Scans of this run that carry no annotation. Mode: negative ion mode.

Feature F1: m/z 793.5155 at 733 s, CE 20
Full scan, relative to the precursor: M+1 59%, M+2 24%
peak_mz, height
111.046, 0.02
196.182, 0.04
310.986, 0.02
329.246, 0.04
377.247, 0.07
406.975, 0.03
448.321, 0.05
465.012, 0.02
628.995, 0.02
633.013, 0.02
638.017, 0.03
706.200, 0.03
733.554, 0.05
750.098, 0.03
753.004, 0.03
753.038, 0.03
775.610, 0.04
793.518, 1.00

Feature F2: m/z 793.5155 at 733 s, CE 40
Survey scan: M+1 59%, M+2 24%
peak_mz, height
107.989, 0.07
244.985, 0.03
268.995, 0.04
377.242, 0.07
389.019, 0.03
408.991, 0.04
409.026, 0.04
410.991, 0.03
470.992, 0.03
506.074, 0.07
540.309, 0.05
549.012, 0.03
549.857, 0.03
553.063, 0.02
555.258, 0.04
555.477, 0.03
664.617, 0.04
793.513, 1.00

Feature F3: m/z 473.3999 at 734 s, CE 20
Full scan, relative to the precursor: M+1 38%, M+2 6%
peak_mz, height
103.116, 0.05
176.964, 0.05
192.117, 0.07
196.971, 0.17
197.003, 0.40
242.038, 0.11
254.057, 0.54
260.032, 0.16
262.916, 0.05
274.184, 0.04
350.269, 0.05
352.997, 0.81
368.994, 1.00
385.238, 0.09
393.164, 0.11
425.025, 0.48
433.009, 0.39
473.404, 0.74

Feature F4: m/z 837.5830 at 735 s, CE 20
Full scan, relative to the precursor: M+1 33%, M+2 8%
peak_mz, height
121.146, 0.08
239.235, 0.07
301.219, 0.39
303.231, 0.12
307.260, 0.06
491.330, 0.05
493.356, 0.06
500.971, 0.12
535.980, 0.06
574.025, 0.10
585.002, 0.07
601.019, 0.06
775.546, 0.09
777.562, 1.00
778.512, 0.15
778.553, 0.09
780.195, 0.05
819.661, 0.09

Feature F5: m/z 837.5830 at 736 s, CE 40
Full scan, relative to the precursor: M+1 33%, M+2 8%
peak_mz, height
107.044, 0.44
152.996, 0.60
168.040, 0.27
250.997, 0.46
257.225, 1.00
258.236, 0.25
274.987, 0.31
284.984, 0.26
301.215, 0.76
302.222, 0.40
303.235, 0.44
319.271, 0.26
357.005, 0.38
408.987, 0.21
491.324, 0.24
603.532, 0.23
732.737, 0.33
791.606, 0.29

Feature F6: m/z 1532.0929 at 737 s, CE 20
peak_mz, height
110.183, 0.11
303.232, 0.04
520.427, 0.04
690.509, 0.14
740.533, 0.04
750.424, 0.05
750.527, 0.64
751.526, 0.14
766.542, 0.27
767.534, 0.07
776.534, 0.06
800.555, 0.08
804.580, 0.04
826.560, 1.00
827.556, 0.05
843.538, 0.05
1472.064, 0.06
1532.089, 0.69

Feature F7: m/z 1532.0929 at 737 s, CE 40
peak_mz, height
255.228, 0.08
283.269, 0.04
303.230, 0.07
304.240, 0.04
504.002, 0.05
690.510, 0.63
691.514, 0.03
692.160, 0.04
723.516, 0.05
740.514, 0.04
750.526, 0.22
766.539, 1.00
767.541, 0.08
799.547, 0.08
800.557, 0.06
826.560, 0.10
827.563, 0.11
1040.297, 0.03

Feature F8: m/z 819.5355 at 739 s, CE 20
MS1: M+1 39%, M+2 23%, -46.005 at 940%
peak_mz, height
112.985, 0.19
190.027, 0.10
241.016, 0.04
242.293, 0.01
253.194, 0.08
377.244, 0.03
403.255, 0.12
556.915, 0.02
597.027, 0.02
667.987, 0.02
674.988, 0.06
703.659, 0.07
736.593, 0.02
759.556, 0.02
762.034, 0.07
767.542, 0.04
799.031, 0.07
819.539, 1.00

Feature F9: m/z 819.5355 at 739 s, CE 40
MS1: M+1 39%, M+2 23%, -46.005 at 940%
peak_mz, height
112.985, 0.45
156.989, 0.26
227.205, 0.34
241.002, 0.34
253.216, 1.00
279.230, 0.67
303.232, 0.06
304.005, 0.29
403.259, 0.71
442.039, 0.07
455.473, 0.23
483.677, 0.08
486.940, 0.11
546.423, 0.12
581.004, 0.13
583.326, 0.17
773.652, 0.25
819.535, 0.81

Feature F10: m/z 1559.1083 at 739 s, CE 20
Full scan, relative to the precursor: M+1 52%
peak_mz, height
303.229, 0.20
359.245, 0.25
716.513, 0.22
717.519, 0.31
750.524, 0.26
766.540, 0.30
776.543, 0.80
776.882, 0.08
777.546, 0.86
778.559, 0.08
793.553, 0.10
826.562, 0.65
827.560, 1.00
828.560, 0.21
852.575, 0.45
853.572, 0.31
1499.083, 0.26
1559.109, 0.93

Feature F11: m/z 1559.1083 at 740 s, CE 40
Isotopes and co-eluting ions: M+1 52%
peak_mz, height
255.139, 0.07
255.234, 0.09
303.234, 0.19
690.507, 0.32
691.509, 0.17
716.522, 1.00
717.530, 0.53
750.531, 0.10
766.535, 0.74
767.542, 0.67
768.485, 0.13
768.544, 0.11
776.546, 0.23
777.552, 0.23
793.551, 0.19
826.559, 0.32
827.574, 0.21
1519.151, 0.08

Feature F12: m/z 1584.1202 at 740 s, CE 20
peak_mz, height
303.230, 0.05
699.979, 0.03
716.523, 0.26
748.568, 0.04
750.521, 0.11
776.461, 0.03
776.546, 0.72
777.554, 0.06
792.544, 0.18
802.557, 0.15
803.563, 0.03
826.294, 0.03
826.557, 0.08
852.575, 1.00
853.583, 0.13
1261.065, 0.04
1524.085, 0.17
1584.115, 0.72

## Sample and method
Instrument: Agilent 6560 Ion Mobility
Run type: pooled QC
Method: negative mode, DDA, reversed phase lipidomics
Run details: material: Kidney; chromatography: Reversed phase; Thermo Hypersil GOLD aQ (100 x 2.1mm,1.9um)
Data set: Hypertonic stress promotes intracellular lipid accumulation via glutamine anaplerosis
Repository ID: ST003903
